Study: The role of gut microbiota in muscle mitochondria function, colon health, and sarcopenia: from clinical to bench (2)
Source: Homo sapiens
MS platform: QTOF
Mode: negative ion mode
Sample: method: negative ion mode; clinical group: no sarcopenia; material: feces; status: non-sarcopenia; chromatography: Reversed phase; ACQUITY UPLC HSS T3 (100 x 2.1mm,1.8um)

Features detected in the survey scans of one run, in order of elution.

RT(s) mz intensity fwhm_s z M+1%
51 191.020 7.3e2 4 - -
51 289.140 7.3e2 3 - -
51 143.035 7.2e2 5 - -
51 246.099 7.0e2 2 - -
51 563.216 7.0e2 2 - -
51 239.105 6.9e2 2 - -
51 278.088 6.6e2 3 - -
51 321.119 6.3e2 2 - -
51 117.020 6.3e2 6 - -
51 303.119 6.2e2 4 - -
51 405.114 6.1e2 3 - -
51 219.087 5.9e2 2 - -
51 309.083 5.8e2 3 - -
51 332.146 5.6e2 3 - -
51 276.072 5.6e2 3 - -
51 99.009 5.5e2 4 - -
51 321.082 5.3e2 6 - -
51 359.075 5.0e2 4 - -
51 430.154 5.0e2 3 - -
51 281.087 4.9e2 4 - -
51 235.046 4.9e2 3 - -
51 234.062 4.9e2 2 - -
51 73.030 4.8e2 7 - -
51 289.102 4.7e2 7 - -
51 127.040 4.6e2 4 - -
51 163.026 4.5e2 2 - -
51 261.109 4.5e2 3 - -
51 572.216 4.4e2 2 - -
51 273.108 4.4e2 3 - -
51 337.076 4.2e2 2 - -
51 560.217 4.0e2 2 - -
51 267.073 4.0e2 7 - -
51 597.178 3.9e2 2 - -
51 356.031 3.8e2 2 - -
51 243.099 3.3e2 3 - -
51 561.202 1.4e3 3 - -
51 80.965 1.3e3 5 - -
51 216.051 1.3e3 3 - -
51 305.087 1.2e3 4 - -
51 85.030 1.2e3 5 - -
51 218.066 1.1e3 4 - -
51 231.051 1.1e3 3 - -
51 271.059 1.1e3 2 - -
51 227.023 1.1e3 3 - -
51 217.038 1.0e3 3 - -
51 604.243 1.0e3 2 - -
51 219.051 1.0e3 4 - -
51 134.047 1.0e3 2 - -
51 185.022 1.0e3 3 - -
51 246.061 9.9e2 4 - -
51 265.057 9.6e2 4 - -
51 99.045 9.1e2 3 - -
51 275.086 8.0e2 5 - -
51 248.077 7.5e2 3 - -
51 235.082 7.5e2 3 - -
51 103.040 7.2e2 3 - -
51 263.076 7.2e2 5 - -
51 257.071 6.9e2 3 - -
51 652.230 6.7e2 2 - -
51 723.254 6.6e2 2 - -
51 227.065 6.5e2 3 - -
51 277.055 6.2e2 3 - -
51 261.007 6.1e2 2 - -
51 83.014 6.0e2 6 - -
51 535.182 5.5e2 2 - -
51 242.113 5.3e2 2 - -
51 291.072 5.3e2 4 - -
51 590.226 5.2e2 2 - -
51 555.164 5.1e2 2 - -
51 261.061 5.1e2 3 - -
51 300.120 5.1e2 2 - -
51 421.074 4.8e2 2 - -
51 279.072 4.5e2 2 - -
51 125.025 4.4e2 3 - -
51 243.018 4.4e2 5 - -
51 346.057 4.0e2 2 - -
51 692.257 3.8e2 2 - -
51 206.996 3.8e2 5 - -
51 145.050 3.7e2 3 - -
51 225.007 3.7e2 2 - -
51 98.061 3.6e2 3 - -
51 311.134 3.6e2 3 - -
51 259.084 3.5e2 2 - -
51 240.061 3.2e2 2 - -
51 83.051 2.9e2 2 - -
52 588.213 1.2e3 2 - -
52 403.087 1.2e3 5 - -
52 292.103 1.2e3 3 - -
52 259.045 1.0e3 3 - -
52 253.058 1.0e3 3 - -
52 215.056 8.5e2 5 - -
52 97.030 8.2e2 3 - -
52 243.061 7.2e2 5 - -
52 187.026 7.0e2 3 - -
52 233.067 7.0e2 4 - -
52 232.083 6.2e2 4 - -
52 205.071 5.7e2 3 - -
52 228.098 5.6e2 3 - -
52 273.070 4.9e2 4 - -
52 195.035 4.8e2 3 - -
